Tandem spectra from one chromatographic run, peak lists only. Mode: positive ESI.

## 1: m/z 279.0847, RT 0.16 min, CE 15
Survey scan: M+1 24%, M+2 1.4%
279.086 <62>  265.904 <13>  229.186 <4>  227.070 <5>  202.049 <5>  202.043 <6>  201.041 <100>  183.029 <11>  173.044 <5>  171.035 <7>  141.070 <7>  133.019 <9>  133.014 <11>  129.064 <5>  122.995 <6>  98.928 <8>  95.002 <9>  76.924 <12>

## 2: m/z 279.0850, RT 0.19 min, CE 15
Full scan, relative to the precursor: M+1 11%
279.085 <51>  219.057 <6>  210.268 <18>  202.041 <20>  201.041 <100>  184.032 <3>  173.051 <9>  173.044 <6>  171.030 <3>  157.019 <4>  155.079 <6>  153.063 <4>  133.018 <4>  131.075 <4>  129.065 <5>  122.996 <5>  94.054 <7>  93.068 <4>

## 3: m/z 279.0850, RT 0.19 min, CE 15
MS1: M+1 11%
279.085 <69>  211.952 <12>  202.043 <20>  201.043 <100>  201.039 <100>  189.138 <5>  183.030 <15>  178.886 <15>  173.050 <20>  147.034 <10>  133.049 <7>  129.070 <5>  129.067 <14>  128.061 <6>

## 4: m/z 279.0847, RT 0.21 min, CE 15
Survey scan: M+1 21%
279.086 <61>  271.923 <13>  203.047 <12>  201.925 <4>  201.040 <100>  183.031 <19>  173.044 <5>  154.078 <8>  154.070 <5>  153.064 <6>  128.059 <10>  117.895 <66>  105.029 <5>  100.057 <8>

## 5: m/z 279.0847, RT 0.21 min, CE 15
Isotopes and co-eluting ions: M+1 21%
279.087 <54>  271.024 <4>  228.168 <7>  202.076 <3>  202.044 <13>  201.042 <100>  196.892 <5>  191.114 <11>  183.031 <25>  174.087 <4>  174.052 <6>  173.048 <13>  173.042 <2>  171.033 <26>  141.062 <11>  132.030 <22>  128.061 <14>  117.959 <7>

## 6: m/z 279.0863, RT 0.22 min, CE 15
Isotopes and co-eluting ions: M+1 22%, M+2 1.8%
279.085 <66>  219.049 <4>  202.042 <9>  201.041 <100>  194.077 <5>  190.836 <9>  183.029 <4>  173.045 <16>  171.032 <4>  170.027 <6>  167.851 <5>  141.064 <4>  122.998 <12>  114.887 <10>  55.894 <9>

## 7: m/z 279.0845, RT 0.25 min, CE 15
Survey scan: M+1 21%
279.088 <28>  279.081 <34>  259.031 <7>  252.866 <4>  241.854 <5>  221.968 <11>  209.062 <10>  202.045 <16>  201.040 <100>  198.906 <6>  184.032 <4>  174.051 <12>  173.050 <5>  173.045 <11>  139.053 <4>  128.060 <13>  95.002 <5>  83.057 <5>

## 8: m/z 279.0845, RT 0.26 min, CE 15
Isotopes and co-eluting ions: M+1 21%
279.085 <55>  202.047 <11>  201.039 <100>  188.900 <7>  184.038 <4>  183.032 <4>  173.042 <9>  171.035 <3>  171.027 <13>  133.019 <5>  129.064 <15>  95.001 <6>

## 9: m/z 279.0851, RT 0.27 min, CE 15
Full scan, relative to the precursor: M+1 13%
279.089 <70>  279.083 <29>  259.873 <3>  218.840 <2>  202.042 <13>  201.040 <100>  183.033 <3>  173.044 <3>  171.035 <4>  147.034 <7>  54.955 <5>

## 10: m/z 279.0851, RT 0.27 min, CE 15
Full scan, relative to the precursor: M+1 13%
279.085 <32>  220.051 <5>  202.044 <31>  201.041 <100>  183.026 <5>  173.054 <3>  173.047 <8>  153.066 <4>  145.018 <5>  133.016 <5>  129.064 <4>

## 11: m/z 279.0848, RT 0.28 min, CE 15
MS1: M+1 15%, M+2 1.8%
279.084 <100>  260.856 <7>  228.163 <10>  219.052 <14>  214.256 <11>  201.047 <33>  201.039 <42>  199.022 <8>  186.905 <5>  174.052 <14>  171.032 <8>  170.025 <7>  153.069 <7>  152.056 <5>  141.065 <5>  133.015 <5>  129.064 <17>  128.061 <9>

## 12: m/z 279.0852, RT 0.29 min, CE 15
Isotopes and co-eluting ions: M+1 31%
279.086 <69>  251.249 <6>  242.823 <5>  219.170 <8>  212.081 <13>  203.051 <3>  202.196 <5>  201.039 <100>  183.029 <17>  173.046 <19>  172.860 <3>  162.025 <3>  157.020 <6>  128.059 <5>  128.056 <3>  122.999 <5>  99.998 <19>  60.894 <3>

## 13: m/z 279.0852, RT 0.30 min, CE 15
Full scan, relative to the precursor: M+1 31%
279.081 <43>  229.211 <2>  226.972 <14>  214.851 <5>  208.143 <3>  203.045 <5>  202.047 <11>  201.041 <100>  194.898 <4>  184.029 <4>  173.046 <6>  171.034 <4>  154.076 <8>  115.052 <2>

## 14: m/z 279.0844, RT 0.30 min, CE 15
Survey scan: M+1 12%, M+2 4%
279.086 <25>  202.053 <8>  202.041 <8>  201.046 <53>  201.039 <100>  185.072 <4>  183.029 <4>  173.047 <16>  171.030 <22>  170.116 <9>  166.895 <7>  153.830 <10>  141.959 <13>  128.060 <15>  115.049 <11>  97.030 <5>  80.886 <10>  79.081 <5>

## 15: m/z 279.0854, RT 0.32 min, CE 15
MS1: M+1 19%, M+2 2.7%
279.085 <100>  236.176 <5>  202.040 <6>  201.042 <82>  198.939 <9>  190.857 <23>  184.172 <9>  183.029 <15>  180.163 <11>  170.023 <7>  158.082 <7>  154.075 <10>  153.066 <9>  143.128 <7>  129.067 <11>  118.920 <11>  75.100 <7>  69.977 <8>

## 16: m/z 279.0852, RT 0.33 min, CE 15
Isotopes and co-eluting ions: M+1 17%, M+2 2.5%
279.084 <51>  253.294 <4>  221.835 <6>  219.047 <4>  203.971 <6>  203.053 <3>  202.043 <5>  201.041 <100>  184.224 <3>  173.046 <14>  171.032 <5>  154.997 <16>  141.068 <7>  128.058 <3>  97.910 <5>  64.006 <3>

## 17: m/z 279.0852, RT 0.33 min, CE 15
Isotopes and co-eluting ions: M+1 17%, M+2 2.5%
279.085 <74>  216.930 <12>  214.091 <4>  206.811 <10>  201.040 <100>  184.039 <9>  183.027 <4>  173.053 <7>  173.046 <29>  172.038 <14>  171.030 <22>  154.071 <8>  142.072 <18>  141.065 <7>  136.121 <3>  133.016 <6>  129.069 <5>  76.951 <4>

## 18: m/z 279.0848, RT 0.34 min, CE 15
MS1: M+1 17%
279.087 <52>  258.208 <8>  202.110 <8>  202.043 <6>  201.041 <100>  199.016 <4>  174.915 <6>  174.046 <5>  173.049 <21>  172.033 <12>  170.090 <4>  154.067 <10>  153.066 <8>  152.057 <7>  146.982 <5>  133.018 <9>  123.875 <4>  122.996 <4>

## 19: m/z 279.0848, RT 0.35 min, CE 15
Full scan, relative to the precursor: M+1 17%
279.085 <75>  263.847 <4>  202.044 <31>  201.832 <4>  201.042 <100>  183.031 <4>  173.047 <28>  171.033 <12>  153.066 <5>  130.068 <5>  129.062 <9>

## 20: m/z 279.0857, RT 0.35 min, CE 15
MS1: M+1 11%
279.085 <96>  237.098 <5>  206.005 <41>  202.050 <8>  201.042 <100>  199.190 <8>  183.027 <18>  173.046 <15>  166.958 <18>  154.074 <6>  153.069 <6>  147.035 <9>  130.071 <17>  128.058 <13>  104.077 <6>  89.088 <6>  77.035 <10>

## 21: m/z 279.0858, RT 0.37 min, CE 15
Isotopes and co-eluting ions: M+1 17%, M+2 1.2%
279.085 <35>  271.992 <5>  219.051 <4>  209.059 <6>  202.045 <30>  201.041 <100>  199.024 <3>  184.936 <3>  173.047 <10>  169.128 <6>  154.072 <9>  139.081 <5>  133.015 <4>  130.969 <11>  122.998 <2>  108.055 <6>

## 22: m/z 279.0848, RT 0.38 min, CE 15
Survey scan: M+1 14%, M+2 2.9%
279.086 <32>  266.204 <11>  219.056 <12>  212.993 <5>  202.048 <8>  201.040 <100>  183.033 <5>  174.050 <5>  171.031 <21>  166.030 <27>  164.910 <15>  153.065 <5>  145.013 <4>  139.050 <15>  133.020 <7>  129.063 <14>  70.894 <18>

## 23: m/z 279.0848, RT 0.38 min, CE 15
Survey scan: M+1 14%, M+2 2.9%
279.084 <66>  219.047 <4>  202.054 <7>  202.047 <10>  202.040 <5>  201.041 <100>  183.030 <4>  173.046 <10>  171.031 <5>  153.067 <4>  133.015 <5>  131.043 <9>  130.072 <4>  128.059 <13>  121.027 <9>  110.964 <10>  68.987 <4>  64.011 <7>

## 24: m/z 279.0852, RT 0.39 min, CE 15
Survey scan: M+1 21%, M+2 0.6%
279.087 <70>  261.172 <26>  251.239 <8>  202.042 <5>  201.041 <100>  199.027 <8>  198.900 <5>  183.033 <5>  177.072 <6>  173.050 <15>  173.044 <10>  173.036 <8>  171.032 <11>  154.076 <9>  153.066 <19>  127.051 <16>  122.999 <5>  84.980 <7>

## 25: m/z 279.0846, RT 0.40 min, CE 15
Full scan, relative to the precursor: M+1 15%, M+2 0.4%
279.088 <49>  248.093 <8>  202.045 <8>  201.047 <14>  201.038 <100>  196.089 <8>  190.806 <6>  184.032 <4>  183.029 <7>  177.963 <7>  174.078 <5>  173.050 <19>  172.034 <7>  171.032 <13>  133.013 <14>  128.060 <8>  116.944 <9>  100.123 <13>

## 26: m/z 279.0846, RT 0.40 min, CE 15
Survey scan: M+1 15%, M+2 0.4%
279.082 <35>  202.043 <3>  201.040 <100>  196.873 <4>  184.034 <2>  183.032 <3>  171.035 <2>  171.030 <7>  154.073 <5>  152.053 <10>  133.018 <6>  132.991 <3>  116.886 <27>  95.001 <2>  89.120 <3>  84.115 <4>

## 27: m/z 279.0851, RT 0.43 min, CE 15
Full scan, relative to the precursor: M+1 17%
279.089 <67>  279.082 <18>  277.175 <13>  202.881 <5>  202.040 <8>  201.043 <100>  178.961 <11>  173.045 <9>  171.033 <8>  154.074 <5>  147.031 <4>  145.063 <11>  133.019 <8>  129.070 <7>  129.063 <12>  118.916 <4>  77.039 <8>

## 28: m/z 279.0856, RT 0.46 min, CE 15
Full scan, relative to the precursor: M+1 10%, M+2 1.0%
279.088 <19>  231.855 <2>  203.046 <2>  202.045 <17>  201.253 <3>  201.165 <9>  201.042 <100>  183.033 <7>  174.052 <2>  173.046 <2>  171.121 <5>  171.035 <5>  168.075 <2>  145.019 <3>  129.067 <9>  95.003 <6>  76.916 <4>  70.063 <2>

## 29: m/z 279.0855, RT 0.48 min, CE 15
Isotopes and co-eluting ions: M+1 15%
279.084 <56>  266.314 <5>  220.883 <4>  202.044 <9>  201.041 <100>  183.031 <7>  173.049 <14>  173.045 <10>  171.031 <5>  168.843 <3>  134.095 <7>  133.017 <10>  128.060 <5>  126.983 <4>  122.997 <3>  98.973 <3>  55.929 <4>

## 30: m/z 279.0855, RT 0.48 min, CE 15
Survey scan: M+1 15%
279.085 <55>  229.994 <8>  216.894 <13>  203.048 <5>  202.043 <42>  201.042 <100>  199.853 <13>  184.035 <9>  183.032 <10>  172.031 <7>  171.032 <12>  125.141 <23>  108.065 <17>  95.001 <9>  77.035 <16>

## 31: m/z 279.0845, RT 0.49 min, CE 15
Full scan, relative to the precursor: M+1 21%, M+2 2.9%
279.085 <100>  269.113 <4>  229.918 <5>  219.049 <6>  203.048 <6>  202.046 <10>  202.041 <7>  201.045 <37>  201.038 <62>  193.997 <5>  174.052 <16>  173.044 <10>  172.036 <9>  171.028 <7>  156.164 <4>  128.058 <14>  127.050 <4>  77.037 <6>

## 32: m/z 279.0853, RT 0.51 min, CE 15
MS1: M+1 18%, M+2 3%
279.085 <64>  269.303 <3>  262.018 <4>  252.298 <3>  203.045 <3>  202.133 <22>  202.042 <17>  201.174 <4>  201.040 <100>  183.031 <12>  174.052 <5>  173.048 <8>  162.083 <6>  154.856 <3>  154.071 <11>  133.014 <11>  128.059 <2>  101.883 <5>

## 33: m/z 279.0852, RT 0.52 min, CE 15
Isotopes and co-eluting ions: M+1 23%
279.088 <60>  255.159 <7>  240.282 <3>  201.040 <100>  196.038 <2>  183.029 <9>  181.903 <6>  177.158 <3>  174.047 <4>  173.048 <2>  152.000 <3>  141.065 <4>

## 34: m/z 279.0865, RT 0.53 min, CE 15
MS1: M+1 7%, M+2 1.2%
279.084 <53>  216.904 <2>  202.044 <12>  201.189 <2>  201.040 <100>  189.879 <6>  184.095 <5>  183.030 <7>  173.044 <8>  170.022 <4>  157.017 <4>  154.075 <5>  133.019 <3>  129.066 <6>  122.994 <3>  95.003 <3>  77.037 <6>

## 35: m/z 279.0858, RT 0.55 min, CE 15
279.087 <92>  218.088 <8>  202.153 <9>  202.046 <6>  201.040 <100>  199.030 <4>  193.925 <5>  183.029 <12>  173.045 <5>  171.034 <16>  171.026 <7>  161.180 <16>  129.161 <5>  77.036 <10>

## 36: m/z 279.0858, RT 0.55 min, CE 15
279.087 <42>  261.852 <5>  240.984 <4>  219.051 <5>  202.041 <4>  201.041 <100>  191.952 <23>  173.048 <12>  154.075 <5>  153.062 <5>  134.092 <3>  129.064 <4>

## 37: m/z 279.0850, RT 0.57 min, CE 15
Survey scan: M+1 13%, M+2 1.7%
279.087 <57>  268.923 <8>  268.286 <5>  203.049 <6>  202.927 <4>  202.043 <9>  201.042 <100>  198.973 <10>  188.993 <8>  183.028 <4>  180.953 <6>  173.043 <8>  172.036 <7>  171.032 <4>  155.078 <3>  153.063 <4>  129.851 <19>  129.071 <5>

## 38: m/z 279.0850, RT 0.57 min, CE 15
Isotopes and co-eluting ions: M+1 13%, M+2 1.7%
279.084 <87>  264.846 <11>  250.931 <12>  218.207 <12>  202.044 <48>  202.037 <8>  201.045 <58>  201.039 <100>  198.966 <8>  187.771 <7>  183.034 <33>  173.047 <47>  171.035 <18>  154.074 <36>  152.912 <9>  124.072 <17>  121.019 <10>  77.038 <23>

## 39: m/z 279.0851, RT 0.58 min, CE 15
279.084 <29>  221.165 <6>  202.048 <8>  201.040 <100>  199.027 <8>  183.030 <7>  173.044 <4>  171.033 <5>  154.073 <10>  133.963 <15>  105.116 <7>

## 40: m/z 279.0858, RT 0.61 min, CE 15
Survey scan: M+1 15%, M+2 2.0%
279.085 <44>  264.296 <5>  259.820 <7>  246.306 <4>  234.051 <3>  202.042 <16>  201.897 <7>  201.041 <100>  198.969 <9>  173.046 <7>  171.032 <9>  169.862 <5>  154.074 <11>  153.064 <22>  133.019 <5>  129.068 <4>  73.970 <7>  68.987 <5>

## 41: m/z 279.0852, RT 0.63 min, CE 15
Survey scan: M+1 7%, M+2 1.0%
279.086 <78>  269.790 <9>  245.872 <6>  243.126 <19>  236.013 <7>  213.938 <8>  203.081 <6>  203.048 <6>  201.043 <100>  185.851 <9>  171.030 <22>  156.903 <10>  154.074 <12>  153.062 <10>  128.059 <8>  127.960 <6>  115.053 <9>  83.941 <10>

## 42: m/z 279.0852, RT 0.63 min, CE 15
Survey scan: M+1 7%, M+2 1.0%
279.084 <100>  268.246 <9>  219.049 <6>  202.046 <50>  201.042 <64>  199.854 <9>  198.034 <6>  188.131 <20>  174.052 <5>  173.049 <3>  171.031 <10>  154.072 <4>  152.015 <6>  150.017 <12>  128.060 <10>

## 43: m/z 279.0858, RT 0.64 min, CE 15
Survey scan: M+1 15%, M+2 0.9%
279.085 <81>  262.831 <8>  261.268 <3>  248.233 <15>  248.102 <8>  202.048 <11>  202.042 <6>  201.190 <8>  201.040 <100>  199.789 <2>  185.949 <6>  183.029 <4>  176.116 <3>  170.025 <7>  166.954 <3>  161.072 <5>  155.080 <14>  120.940 <11>

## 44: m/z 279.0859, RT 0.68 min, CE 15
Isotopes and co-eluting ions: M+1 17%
279.083 <54>  202.045 <6>  201.040 <100>  183.032 <6>  173.858 <4>  173.053 <8>  173.046 <27>  162.930 <6>  155.076 <5>  152.056 <17>  137.926 <4>  95.004 <5>

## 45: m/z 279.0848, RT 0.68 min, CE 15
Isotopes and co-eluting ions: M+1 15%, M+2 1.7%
279.087 <24>  219.047 <4>  203.043 <6>  202.043 <3>  201.143 <4>  201.042 <100>  200.933 <6>  199.172 <5>  181.130 <5>  174.050 <5>  173.044 <5>  172.028 <4>  171.034 <9>  157.015 <3>  155.085 <3>  154.076 <6>  153.952 <3>  141.068 <13>

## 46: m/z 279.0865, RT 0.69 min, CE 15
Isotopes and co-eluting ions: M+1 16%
279.087 <54>  273.804 <13>  222.257 <10>  207.054 <11>  203.050 <10>  202.043 <20>  201.043 <100>  201.038 <96>  195.826 <13>  177.955 <25>  173.047 <30>  171.033 <8>  165.867 <9>  155.082 <17>  153.066 <19>  122.995 <11>

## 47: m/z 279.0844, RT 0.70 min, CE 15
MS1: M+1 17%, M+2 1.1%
279.085 <49>  218.229 <5>  212.062 <3>  202.847 <3>  202.038 <7>  201.041 <100>  184.012 <3>  183.034 <12>  178.906 <7>  173.045 <11>  170.027 <13>  168.051 <3>  148.818 <18>  130.130 <6>  128.057 <5>  117.845 <6>  61.057 <4>  61.010 <9>

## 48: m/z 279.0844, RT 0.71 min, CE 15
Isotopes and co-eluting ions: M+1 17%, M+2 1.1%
279.087 <68>  279.082 <38>  205.090 <6>  202.043 <21>  201.044 <26>  201.039 <100>  199.026 <10>  183.030 <4>  174.052 <5>  173.050 <10>  171.035 <2>  171.027 <11>  152.058 <13>  141.150 <7>  140.876 <7>  129.069 <23>  127.051 <18>  122.998 <4>

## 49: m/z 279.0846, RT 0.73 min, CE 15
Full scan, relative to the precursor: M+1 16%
279.086 <30>  232.251 <8>  230.213 <4>  207.240 <6>  203.960 <8>  202.043 <10>  201.039 <100>  196.849 <6>  187.126 <7>  177.149 <6>  171.027 <6>  150.074 <4>  142.945 <5>  141.068 <11>  128.060 <4>  126.013 <11>  121.121 <4>  91.051 <6>

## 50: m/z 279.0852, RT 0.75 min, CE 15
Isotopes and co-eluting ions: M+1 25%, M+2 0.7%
279.087 <100>  242.196 <6>  233.982 <7>  226.115 <14>  219.193 <9>  202.234 <10>  202.043 <6>  201.040 <61>  196.910 <10>  196.031 <18>  183.033 <9>  174.050 <22>  173.047 <7>  171.035 <5>  152.060 <18>  129.096 <5>  86.915 <16>  77.035 <6>

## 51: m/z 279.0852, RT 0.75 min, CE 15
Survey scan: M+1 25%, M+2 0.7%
279.086 <56>  271.121 <11>  231.738 <5>  229.842 <6>  215.998 <59>  202.053 <21>  202.042 <33>  201.039 <100>  173.047 <7>  171.032 <9>  154.075 <15>  153.066 <8>  136.061 <5>  133.017 <13>  128.059 <4>  123.000 <14>  107.002 <5>  95.002 <5>

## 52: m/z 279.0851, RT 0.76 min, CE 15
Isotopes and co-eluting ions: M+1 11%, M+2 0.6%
279.086 <44>  254.064 <7>  202.044 <7>  201.232 <4>  201.041 <100>  173.047 <8>  172.034 <4>  171.032 <2>  170.026 <3>  170.019 <4>  147.030 <3>  133.017 <4>  122.999 <3>  95.003 <5>

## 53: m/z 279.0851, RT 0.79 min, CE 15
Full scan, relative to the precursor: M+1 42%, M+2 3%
279.089 <71>  279.081 <38>  260.154 <9>  226.863 <5>  225.106 <24>  203.047 <7>  201.043 <100>  183.029 <12>  171.030 <17>  170.027 <12>  170.023 <9>  157.017 <18>  147.873 <28>  141.068 <6>  133.014 <7>  122.995 <6>  113.080 <14>  77.035 <10>

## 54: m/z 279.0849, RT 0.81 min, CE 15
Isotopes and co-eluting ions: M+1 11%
279.088 <53>  233.865 <3>  223.834 <6>  203.048 <4>  203.035 <5>  202.059 <6>  202.041 <8>  201.041 <100>  198.970 <3>  183.034 <5>  173.050 <4>  172.037 <7>  147.032 <5>  145.017 <5>  128.060 <3>

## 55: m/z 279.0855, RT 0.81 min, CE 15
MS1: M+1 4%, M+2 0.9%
279.083 <39>  250.011 <7>  236.879 <11>  219.051 <17>  202.045 <20>  201.041 <100>  200.883 <16>  183.029 <10>  182.851 <5>  136.927 <8>  133.012 <10>  128.060 <5>  122.865 <22>  116.103 <5>  101.873 <4>  77.034 <5>

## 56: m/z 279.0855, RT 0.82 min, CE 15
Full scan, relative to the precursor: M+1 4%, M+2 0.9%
279.085 <54>  255.033 <7>  227.179 <5>  224.286 <5>  219.222 <3>  219.052 <3>  201.117 <5>  201.040 <100>  183.029 <4>  182.023 <4>  173.086 <6>  171.033 <23>  153.069 <6>  152.057 <8>  147.030 <7>  142.002 <3>  77.038 <3>  53.058 <3>

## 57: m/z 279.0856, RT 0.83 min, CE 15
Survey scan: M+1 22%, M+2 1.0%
279.087 <86>  240.980 <9>  202.046 <3>  201.042 <100>  198.103 <3>  180.075 <8>  173.049 <3>  173.042 <6>  171.033 <25>  154.074 <9>  134.096 <3>  129.066 <5>  122.997 <3>

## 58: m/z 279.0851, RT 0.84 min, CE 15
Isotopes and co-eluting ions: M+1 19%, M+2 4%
279.085 <53>  263.099 <7>  223.992 <6>  201.045 <40>  201.038 <100>  200.195 <9>  173.048 <39>  171.030 <12>  167.012 <11>  137.066 <17>  133.177 <11>  128.060 <17>  122.996 <8>

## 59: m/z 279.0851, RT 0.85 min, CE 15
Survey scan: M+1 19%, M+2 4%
279.083 <47>  240.982 <8>  202.043 <8>  201.040 <100>  200.198 <4>  183.032 <4>  174.051 <13>  171.029 <13>  170.025 <6>  154.072 <15>  128.058 <7>  122.992 <7>  98.973 <4>

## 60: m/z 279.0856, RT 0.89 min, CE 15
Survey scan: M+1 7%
279.086 <100>  233.066 <7>  205.049 <10>  201.042 <76>  201.035 <10>  201.018 <14>  183.035 <6>  173.050 <11>  172.034 <40>  171.033 <19>  157.061 <14>  153.066 <10>  129.065 <8>  122.996 <10>  103.963 <6>  99.001 <7>  77.035 <7>  73.921 <28>

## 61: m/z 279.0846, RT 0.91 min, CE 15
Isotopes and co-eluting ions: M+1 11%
279.082 <35>  250.964 <10>  203.043 <3>  201.042 <100>  171.035 <3>  171.029 <4>  170.023 <7>  145.015 <3>  122.993 <2>  109.016 <5>  77.035 <3>

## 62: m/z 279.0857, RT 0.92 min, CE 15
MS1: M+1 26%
279.082 <23>  235.201 <6>  202.045 <16>  201.047 <21>  201.041 <100>  199.023 <4>  184.032 <9>  179.799 <7>  174.205 <6>  173.050 <5>  173.045 <13>  171.032 <5>  154.182 <4>  154.070 <4>  152.059 <6>  142.074 <5>  129.066 <5>  95.002 <19>

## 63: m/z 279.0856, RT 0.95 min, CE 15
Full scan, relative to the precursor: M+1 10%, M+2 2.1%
279.083 <52>  275.135 <11>  231.093 <7>  220.879 <8>  210.119 <7>  209.112 <6>  202.043 <7>  201.039 <100>  183.034 <10>  183.029 <19>  174.050 <7>  171.031 <14>  167.096 <21>  151.090 <24>  141.066 <24>  136.010 <7>  129.061 <6>  127.902 <15>

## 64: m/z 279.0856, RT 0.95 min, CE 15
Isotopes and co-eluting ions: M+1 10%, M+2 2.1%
279.085 <59>  263.103 <5>  240.983 <3>  234.056 <4>  215.001 <4>  202.044 <17>  201.040 <100>  199.785 <5>  173.047 <6>  170.025 <7>  154.076 <11>  154.071 <10>  128.058 <9>  127.856 <3>  95.003 <13>

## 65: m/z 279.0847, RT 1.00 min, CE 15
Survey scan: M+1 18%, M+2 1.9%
279.088 <39>  248.828 <3>  234.156 <6>  203.047 <4>  202.042 <5>  201.051 <14>  201.041 <100>  189.133 <3>  184.032 <8>  182.028 <5>  173.051 <9>  154.075 <22>  148.036 <9>  128.058 <3>  110.079 <8>  108.893 <10>  57.089 <7>  53.960 <3>

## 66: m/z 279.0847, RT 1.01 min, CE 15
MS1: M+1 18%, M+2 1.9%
279.086 <92>  274.048 <5>  273.833 <6>  236.174 <3>  219.051 <5>  201.144 <6>  201.040 <100>  179.067 <18>  173.073 <5>  173.048 <10>  171.032 <17>  154.187 <4>  142.916 <5>  129.062 <3>  95.002 <6>

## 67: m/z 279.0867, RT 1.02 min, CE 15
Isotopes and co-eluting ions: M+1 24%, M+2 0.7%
279.085 <100>  261.932 <5>  254.088 <9>  243.729 <11>  202.046 <17>  202.039 <18>  201.112 <11>  201.041 <75>  199.025 <13>  185.878 <10>  183.035 <11>  173.044 <30>  146.113 <13>  145.059 <8>  122.993 <12>  99.099 <7>  81.028 <5>  77.038 <10>

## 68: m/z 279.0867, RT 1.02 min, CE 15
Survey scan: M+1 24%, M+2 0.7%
279.084 <100>  210.024 <6>  202.049 <13>  202.042 <10>  201.042 <88>  201.036 <34>  198.971 <4>  184.036 <4>  183.031 <13>  183.002 <8>  172.921 <9>  171.033 <76>  129.064 <6>  128.058 <6>

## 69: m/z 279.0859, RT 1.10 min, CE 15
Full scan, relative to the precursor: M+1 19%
279.085 <92>  233.000 <4>  215.927 <8>  202.045 <8>  201.084 <12>  201.041 <100>  177.227 <5>  173.046 <11>  172.034 <5>  171.030 <4>  153.066 <10>  145.177 <6>  134.920 <12>  134.096 <8>  128.061 <4>  122.998 <9>  112.920 <5>  107.003 <5>

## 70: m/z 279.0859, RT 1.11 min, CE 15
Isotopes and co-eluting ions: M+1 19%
279.087 <47>  204.930 <6>  203.046 <10>  202.030 <5>  201.040 <100>  183.026 <4>  171.178 <6>  171.028 <4>  154.073 <8>  154.069 <8>  129.067 <11>  129.061 <2>  128.059 <13>  119.146 <5>  115.055 <8>  109.900 <9>  78.044 <6>

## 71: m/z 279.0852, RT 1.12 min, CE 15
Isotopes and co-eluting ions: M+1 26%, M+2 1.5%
279.083 <41>  255.835 <13>  243.943 <5>  225.092 <6>  221.009 <6>  220.980 <6>  218.219 <8>  203.052 <18>  202.044 <8>  201.039 <100>  199.106 <4>  183.032 <11>  173.046 <16>  170.021 <7>  147.031 <6>  141.065 <5>  122.997 <5>  94.990 <5>

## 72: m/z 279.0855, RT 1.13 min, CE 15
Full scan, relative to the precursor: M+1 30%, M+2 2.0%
279.086 <73>  277.193 <4>  255.878 <5>  244.194 <7>  222.934 <9>  220.030 <9>  202.043 <13>  201.041 <100>  199.905 <3>  198.839 <10>  191.849 <6>  173.049 <11>  171.035 <6>  170.022 <6>  165.067 <5>  154.068 <4>  95.003 <19>  60.899 <40>

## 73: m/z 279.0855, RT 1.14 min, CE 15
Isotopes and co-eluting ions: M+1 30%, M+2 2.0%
279.084 <38>  263.861 <4>  201.040 <100>  189.799 <6>  184.034 <3>  183.031 <6>  173.042 <4>  159.031 <3>  154.077 <2>  154.065 <3>  154.053 <5>  147.029 <2>  130.064 <4>  77.035 <4>

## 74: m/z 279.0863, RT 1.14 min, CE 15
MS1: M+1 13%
279.083 <65>  267.285 <12>  248.984 <10>  246.992 <9>  202.144 <16>  202.037 <8>  201.043 <41>  201.039 <100>  198.974 <7>  185.980 <21>  173.046 <20>  171.034 <19>  162.907 <8>  155.097 <15>  141.067 <12>  128.059 <13>  107.061 <18>  93.025 <71>

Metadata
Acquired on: Waters SYNAPT G2-S
